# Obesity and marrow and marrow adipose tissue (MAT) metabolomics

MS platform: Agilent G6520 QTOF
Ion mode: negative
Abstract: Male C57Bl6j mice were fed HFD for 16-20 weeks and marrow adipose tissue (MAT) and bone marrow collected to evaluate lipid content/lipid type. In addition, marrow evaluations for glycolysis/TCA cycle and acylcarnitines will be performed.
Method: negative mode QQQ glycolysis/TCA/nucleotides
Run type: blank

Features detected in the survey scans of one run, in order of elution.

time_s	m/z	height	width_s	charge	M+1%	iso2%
1389	460.2	4.1e2	16	-	-	-
1389	518.9	3.9e2	32	-	-	-
1389	354.9	3.9e2	6	-	-	-
1390	550.8	4.6e2	8	-	-	-
1390	502.3	4.0e2	28	-	-	-
1391	531.3	3.7e2	37	-	-	-
1392	532.3	4.1e2	21	-	-	-
1395	131.0	5.0e2	21	-	-	-
1399	260.9	5.5e2	110	-	-	-
1399	449.3	3.7e2	9	-	-	-
1400	339.0	5.0e2	35	-	-	-
1400	176.0	3.9e2	28	-	-	-
1400	380.9	3.2e2	10	-	-	-
1402	671.3	3.7e2	14	-	-	-
1402	485.3	3.6e2	8	-	-	-
1403	403.1	2.8e2	8	-	-	-
1404	419.2	4.3e2	10	-	-	-
1405	444.9	5.1e2	28	-	-	-
1405	473.8	4.6e2	24	-	-	-
1405	464.3	4.0e2	12	-	-	-
1405	460.2	3.7e2	11	-	-	-
1405	536.8	3.5e2	8	-	-	-
1405	637.3	3.4e2	17	-	-	-
1405	638.2	2.8e2	9	-	-	-
1405	239.0	2.7e2	14	-	-	-
1406	518.8	4.7e2	13	-	-	-
1406	156.9	4.4e2	55	-	-	-
1406	368.9	4.2e2	30	-	-	-
1406	663.3	3.8e2	5	-	-	-
1407	475.3	3.6e2	5	-	-	-
1412	506.3	3.2e2	8	-	-	-
1414	176.0	5.0e2	10	-	-	-
1417	345.1	2.9e2	14	-	-	-
1417	681.3	2.3e2	9	-	-	-
1419	532.3	5.0e2	12	-	-	-
1419	419.2	4.5e2	45	-	-	-
1420	663.3	3.1e2	9	-	-	-
1421	474.3	4.0e2	5	-	-	-
1422	464.3	3.7e2	6	-	-	-
1422	413.8	3.6e2	19	-	-	-
1422	536.8	3.4e2	7	-	-	-
1422	414.8	3.3e2	11	-	-	-
1423	256.2	4.5e2	29	-	-	-
1426	518.9	3.3e2	6	-	-	-
1427	339.0	4.5e2	14	-	-	-
1427	239.0	4.0e2	28	-	-	-
1427	638.8	3.8e2	6	-	-	-
1427	637.3	3.6e2	5	-	-	-
1427	502.3	3.5e2	20	-	-	-
1428	464.3	5.6e2	30	-	-	-
1428	253.0	3.7e2	13	-	-	-
1428	173.1	3.4e2	8	-	-	-
1428	250.0	3.4e2	18	-	-	-
1429	357.0	3.6e2	8	-	-	-
1429	287.1	3.2e2	14	-	-	-
1429	532.3	3.0e2	11	-	-	-
1430	546.3	2.9e2	8	-	-	-
1431	531.3	3.6e2	15	-	-	-
1435	289.1	3.6e2	11	-	-	-
1435	671.3	3.5e2	11	-	-	-
1436	309.1	5.5e2	13	-	-	-
1437	284.3	4.2e2	28	-	-	-
1437	447.3	3.3e2	9	-	-	-
1438	339.0	3.8e2	12	-	-	-
1438	550.8	3.3e2	7	-	-	-
1439	164.8	4.3e2	6	-	-	-
1439	353.9	4.3e2	9	-	-	-
1439	518.8	4.3e2	8	-	-	-
1439	500.8	3.9e2	8	-	-	-
1439	439.9	3.1e2	7	-	-	-
1440	235.9	4.7e2	35	-	-	-
1440	176.0	4.4e2	7	-	-	-
1440	354.9	4.2e2	44	-	-	-
1440	533.8	3.8e2	16	-	-	-
1440	380.9	3.6e2	9	-	-	-
1440	253.0	3.6e2	5	-	-	-
1440	506.3	2.9e2	7	-	-	-
1440	528.0	2.8e2	7	-	-	-
1441	449.3	4.0e2	7	-	-	-
1441	663.3	3.8e2	4	-	-	-
1442	637.3	4.1e2	12	-	-	-
1442	327.0	3.3e2	8	-	-	-
1447	256.2	3.8e2	12	-	-	-
1451	473.8	5.4e2	31	-	-	-
1451	176.0	5.1e2	6	-	-	-
1451	446.2	4.2e2	27	-	-	-
1452	531.3	3.5e2	17	-	-	-
1452	173.1	3.2e2	5	-	-	-
1453	131.0	5.1e2	13	-	-	-
1453	550.8	4.1e2	10	-	-	-
1453	270.9	4.1e2	4	-	-	-
1453	339.0	3.6e2	32	-	-	-
1453	329.1	3.0e2	5	-	-	-
1454	353.9	4.8e2	9	-	-	-
1454	413.8	4.1e2	24	-	-	-
1454	414.8	3.2e2	5	-	-	-
1456	380.9	3.1e2	10	-	-	-
1462	443.9	2.6e2	12	-	-	-
1464	235.9	4.2e2	13	-	-	-
1465	176.0	3.2e2	6	-	-	-
1466	164.8	4.9e2	10	-	-	-
1466	353.9	4.1e2	16	-	-	-
1466	464.3	3.0e2	9	-	-	-
1467	445.2	3.8e2	9	-	-	-
1470	635.4	3.4e2	15	-	-	-
1471	156.9	5.2e2	19	-	-	-
1471	309.1	4.2e2	24	-	-	-
1474	368.9	4.5e2	8	-	-	-
1474	256.2	3.7e2	7	-	-	-
1474	491.3	3.5e2	19	-	-	-
1474	457.8	3.4e2	19	-	-	-
1475	414.8	3.7e2	25	-	-	-
1475	424.8	3.0e2	6	-	-	-
1476	284.3	3.8e2	25	-	-	-
1477	233.1	5.3e2	68	-	-	-
1477	517.3	4.6e2	19	-	-	-
1478	332.0	4.3e2	14	-	-	-
1478	472.2	4.1e2	23	-	-	-
1478	473.3	3.9e2	5	-	-	-
1478	638.8	3.2e2	19	-	-	-
1479	533.8	3.0e2	9	-	-	-
1480	354.9	4.0e2	6	-	-	-
1480	270.9	3.0e2	5	-	-	-
1486	235.9	4.0e2	14	-	-	-
1487	517.3	3.0e2	7	-	-	-
1488	197.8	5.5e2	82	-	-	-
1488	473.3	4.5e2	28	-	-	-
1488	329.9	2.9e2	8	-	-	-
1488	199.8	2.9e2	6	-	-	-
1489	544.0	5.3e2	4	-	-	-
1489	199.0	4.8e2	20	-	-	-
1489	413.8	4.7e2	21	-	-	-
1489	533.8	4.5e2	6	-	-	-
1489	638.8	3.3e2	17	-	-	-
1490	176.0	4.2e2	19	-	-	-
1490	579.8	3.4e2	6	-	-	-
1490	119.0	2.7e2	5	-	-	-
1491	513.3	5.1e2	74	-	-	-
1491	327.0	3.7e2	5	-	-	-
1491	446.2	2.8e2	13	-	-	-
1492	256.2	4.1e2	6	-	-	-
1493	368.9	4.1e2	19	-	-	-
1493	431.8	2.7e2	15	-	-	-
1498	500.8	4.6e2	53	-	-	-
1499	284.3	3.7e2	13	-	-	-
1499	211.9	3.0e2	7	-	-	-
1501	505.3	5.1e2	29	-	-	-
1501	339.0	5.1e2	53	-	-	-
1501	477.3	4.7e2	90	-	-	-
1501	533.8	4.4e2	6	-	-	-
1502	353.9	5.0e2	21	-	-	-
1502	413.8	4.1e2	17	-	-	-
1502	432.8	3.0e2	11	-	-	-
1507	380.9	4.6e2	25	-	-	-
1508	253.0	3.1e2	22	-	-	-
1509	176.0	5.3e2	28	-	-	-
1509	443.9	3.2e2	17	-	-	-
1509	256.2	2.9e2	6	-	-	-
1510	446.2	3.2e2	4	-	-	-
1510	418.2	2.8e2	6	-	-	-
1511	439.9	2.8e2	7	-	-	-
1511	357.0	2.5e2	7	-	-	-
1512	354.9	4.7e2	16	-	-	-
1512	414.8	4.0e2	23	-	-	-
1513	270.9	3.8e2	22	-	-	-
1516	517.3	3.3e2	27	-	-	-
1518	500.8	4.9e2	83	-	-	-
1519	287.1	3.3e2	26	-	-	-
1520	533.8	5.4e2	30	-	-	-
1520	373.0	2.5e2	9	-	-	-
1521	529.3	4.3e2	21	-	-	-
1522	486.3	5.1e2	25	-	-	-
1522	291.1	3.4e2	7	-	-	-
1522	577.8	3.0e2	13	-	-	-
1523	353.9	4.8e2	17	-	-	-
1524	284.3	2.9e2	7	-	-	-
1524	348.9	2.6e2	7	-	-	-
1525	502.3	3.5e2	16	-	-	-
1527	418.2	3.3e2	13	-	-	-
1528	309.1	4.2e2	8	-	-	-
1529	368.9	5.2e2	17	-	-	-
1529	531.3	3.2e2	6	-	-	-
1530	518.9	5.3e2	163	-	-	-
1530	515.3	5.1e2	14	-	-	-
1530	414.8	4.1e2	11	-	-	-
1530	490.3	3.9e2	16	-	-	-
1530	173.1	3.7e2	17	-	-	-
1530	473.3	3.2e2	9	-	-	-
1531	380.9	3.9e2	19	-	-	-
1531	331.9	3.7e2	14	-	-	-
1531	431.8	3.3e2	14	-	-	-
1532	284.3	3.9e2	10	-	-	-
1532	491.8	3.1e2	7	-	-	-
1533	638.8	5.4e2	28	-	-	-
1533	327.0	4.9e2	18	-	-	-
1533	457.8	4.6e2	26	-	-	-
1533	253.0	4.4e2	32	-	-	-
1534	446.2	3.4e2	9	-	-	-
1534	419.2	2.7e2	7	-	-	-
1541	332.0	3.4e2	8	-	-	-
1541	522.0	3.0e2	5	-	-	-
1544	490.3	3.4e2	21	-	-	-
1545	443.9	4.1e2	16	-	-	-
1545	515.3	3.7e2	10	-	-	-
1545	119.0	3.5e2	13	-	-	-
1545	472.2	3.0e2	8	-	-	-
1546	457.8	5.5e2	58	-	-	-
1546	368.9	4.3e2	7	-	-	-
1547	256.2	3.7e2	7	-	-	-
1548	473.3	3.5e2	12	-	-	-
1552	276.9	5.4e2	134	-	-	-
1552	354.9	4.6e2	29	-	-	-
1552	339.0	3.2e2	7	-	-	-
1553	281.3	3.7e2	10	-	-	-
1553	261.1	3.0e2	10	-	-	-
1554	486.3	4.5e2	26	-	-	-
1554	329.9	3.3e2	7	-	-	-
1554	491.8	3.2e2	8	-	-	-
1555	235.9	3.5e2	24	-	-	-
1555	530.3	3.0e2	18	-	-	-
1558	517.9	3.3e2	6	-	-	-
1560	191.0	3.6e2	23	-	-	-
1560	131.0	3.4e2	9	-	-	-
1561	284.3	4.2e2	17	-	-	-
1561	270.9	3.7e2	8	-	-	-
1562	413.8	5.1e2	23	-	-	-
1562	431.8	3.6e2	9	-	-	-
1563	309.1	3.7e2	6	-	-	-
1563	327.0	3.4e2	23	-	-	-
1564	214.9	5.3e2	22	-	-	-
1564	331.9	3.6e2	7	-	-	-
1564	119.0	3.2e2	7	-	-	-
1564	513.3	2.8e2	14	-	-	-
1565	458.8	3.3e2	6	-	-	-
1565	517.3	3.2e2	8	-	-	-
1565	441.9	3.1e2	7	-	-	-
1565	529.3	3.1e2	10	-	-	-
1567	579.8	3.7e2	26	-	-	-
1568	329.9	3.9e2	8	-	-	-
1569	197.8	3.7e2	17	-	-	-
1569	473.3	3.7e2	12	-	-	-
1571	261.1	2.6e2	6	-	-	-
1574	533.8	4.6e2	44	-	-	-
1574	380.9	3.6e2	36	-	-	-
1575	281.3	4.5e2	24	-	-	-
1575	327.0	4.0e2	11	-	-	-
1575	439.9	3.7e2	13	-	-	-
1575	477.3	3.6e2	7	-	-	-
1575	490.3	2.7e2	12	-	-	-
1576	354.9	4.5e2	24	-	-	-
1580	309.1	2.9e2	6	-	-	-
1581	235.9	4.0e2	7	-	-	-
1581	331.9	3.8e2	7	-	-	-
1582	173.1	3.4e2	11	-	-	-
1582	491.8	2.8e2	9	-	-	-
1587	270.9	5.0e2	14	-	-	-
1589	119.0	3.6e2	8	-	-	-
1590	414.8	4.2e2	12	-	-	-
1591	348.9	4.7e2	16	-	-	-
1591	638.8	4.1e2	6	-	-	-
1592	473.8	5.3e2	149	-	-	-
1592	446.2	4.1e2	12	-	-	-
1593	354.9	4.8e2	9	-	-	-
1593	368.9	3.9e2	14	-	-	-
1594	176.0	5.4e2	77	-	-	-
1595	532.3	3.8e2	8	-	-	-
1595	499.3	3.7e2	7	-	-	-
1595	635.4	3.4e2	10	-	-	-
1596	413.8	5.2e2	23	-	-	-
1596	211.9	4.2e2	8	-	-	-
1596	230.9	3.8e2	10	-	-	-
1597	527.3	4.3e2	13	-	-	-
1597	434.3	3.3e2	6	-	-	-
1600	353.9	5.1e2	15	-	-	-
1600	491.3	3.9e2	11	-	-	-
1600	445.2	3.6e2	10	-	-	-
1600	419.2	3.5e2	9	-	-	-
1602	522.0	3.1e2	9	-	-	-
1607	164.8	3.2e2	7	-	-	-
1609	697.3	4.5e2	80	-	-	-
1609	543.3	3.4e2	22	-	-	-
1610	416.3	5.6e2	12	-	-	-
1610	176.0	4.5e2	13	-	-	-
1610	681.3	4.1e2	69	-	-	-
1610	545.3	3.9e2	17	-	-	-
1610	289.1	3.1e2	13	-	-	-
1610	119.0	2.8e2	7	-	-	-
1611	408.3	5.2e2	17	-	-	-
1611	270.9	4.4e2	9	-	-	-
1611	173.1	3.4e2	25	-	-	-
1612	464.3	5.6e2	100	-	-	-
1612	579.3	4.4e2	7	-	-	-
1612	546.3	4.4e2	43	-	-	-
1615	59.0	4.8e2	22	-	-	-
1616	233.1	5.0e2	7	-	-	-
1617	475.3	4.9e2	81	-	-	-
1618	331.9	3.9e2	14	-	-	-
1618	727.4	3.9e2	38	-	-	-
1618	341.0	3.4e2	11	-	-	-
1618	655.3	3.0e2	12	-	-	-
1619	671.3	5.5e2	104	-	-	-
1619	395.0	5.0e2	5	-	-	-
1619	403.0	4.5e2	13	-	-	-
1619	699.4	4.4e2	38	-	-	-
1619	511.3	3.6e2	11	-	-	-
1620	435.3	4.9e2	45	-	-	-
1620	476.3	4.7e2	17	-	-	-
1621	181.0	4.3e2	42	-	-	-
1621	500.3	4.2e2	17	-	-	-
1621	345.1	4.1e2	23	-	-	-
1621	448.3	3.4e2	13	-	-	-
1621	565.3	3.2e2	15	-	-	-
1621	289.1	3.2e2	7	-	-	-
1622	171.1	4.2e2	6	-	-	-
1623	445.0	5.1e2	11	-	-	-
1624	665.3	4.3e2	51	-	-	-
1624	231.0	3.6e2	9	-	-	-
1626	539.0	3.5e2	18	-	-	-
1628	544.3	3.5e2	6	-	-	-
1628	291.1	3.5e2	8	-	-	-
1629	248.0	4.9e2	15	-	-	-
1629	481.0	4.6e2	11	-	-	-
1629	514.3	4.3e2	51	-	-	-
1629	479.3	3.4e2	24	-	-	-
1629	683.3	3.2e2	13	-	-	-
1629	495.0	2.9e2	6	-	-	-
1629	565.3	2.6e2	6	-	-	-
1631	532.3	5.7e2	28	-	-	-
1631	589.0	4.6e2	8	-	-	-
1631	579.3	4.6e2	36	-	-	-
1631	347.9	3.6e2	9	-	-	-
1632	233.1	4.6e2	10	-	-	-
1632	519.3	4.3e2	50	-	-	-
1633	420.2	3.6e2	28	-	-	-
1634	345.1	4.4e2	10	-	-	-
1634	605.3	4.0e2	25	-	-	-
1635	673.3	4.9e2	82	-	-	-
1635	309.2	4.2e2	14	-	-	-
1635	636.4	3.4e2	17	-	-	-
1636	518.3	3.8e2	38	-	-	-
1636	511.3	3.6e2	24	-	-	-
1637	591.3	5.4e2	64	-	-	-
1637	251.0	5.2e2	20	-	-	-
1637	476.3	3.9e2	27	-	-	-
1637	543.3	2.8e2	7	-	-	-
1638	485.3	5.6e2	129	-	-	-
1638	368.9	3.5e2	31	-	-	-
1639	661.4	4.5e2	18	-	-	-
1639	423.3	3.2e2	9	-	-	-
1640	390.3	5.5e2	27	-	-	-
1640	269.2	5.5e2	51	-	-	-
1640	471.3	4.4e2	22	-	-	-
1640	445.2	4.2e2	13	-	-	-
1640	558.3	3.0e2	11	-	-	-
1640	198.0	2.8e2	15	-	-	-
1641	419.2	5.3e2	33	-	-	-
1642	171.1	4.1e2	15	-	-	-
1642	416.3	3.8e2	25	-	-	-
1642	354.9	3.4e2	11	-	-	-
1642	367.1	2.5e2	7	-	-	-
1644	638.3	4.8e2	24	-	-	-
1644	390.3	4.0e2	40	-	-	-
1645	321.2	3.4e2	8	-	-	-
1646	293.2	5.3e2	54	-	-	-
1647	157.0	5.1e2	44	-	-	-
1647	581.4	3.8e2	8	-	-	-
1647	661.4	3.1e2	7	-	-	-
1647	475.8	2.9e2	14	-	-	-
1648	119.0	5.7e2	6	-	-	-
1648	341.0	4.3e2	32	-	-	-
1648	506.3	4.2e2	46	-	-	-
1648	459.3	4.1e2	20	-	-	-
1648	287.0	3.3e2	7	-	-	-
1650	329.1	3.4e2	8	-	-	-
1651	445.2	5.0e2	17	-	-	-
1651	432.3	3.8e2	6	-	-	-
1652	500.3	4.4e2	16	-	-	-
1652	416.3	3.8e2	11	-	-	-
1652	332.0	3.3e2	8	-	-	-
1653	639.3	2.8e2	10	-	-	-
1656	136.9	4.8e2	13	-	-	-
1656	214.9	4.5e2	30	-	-	-
1656	516.3	4.3e2	41	-	-	-
1656	358.1	3.0e2	13	-	-	-
1656	291.1	2.5e2	15	-	-	-
1659	194.9	5.2e2	63	-	-	-
1659	445.2	3.8e2	11	-	-	-
1660	199.2	3.2e2	17	-	-	-
1661	368.9	3.8e2	21	-	-	-
1661	171.1	3.7e2	6	-	-	-
1661	545.3	3.0e2	15	-	-	-
1662	332.1	2.7e2	12	-	-	-
1663	181.0	4.9e2	30	-	-	-
1663	727.4	4.0e2	7	-	-	-
1663	506.3	3.5e2	14	-	-	-
1663	329.1	3.2e2	7	-	-	-
1665	136.9	4.3e2	5	-	-	-
1666	638.3	3.5e2	31	-	-	-
1666	528.3	2.7e2	10	-	-	-
1667	277.0	5.2e2	25	-	-	-
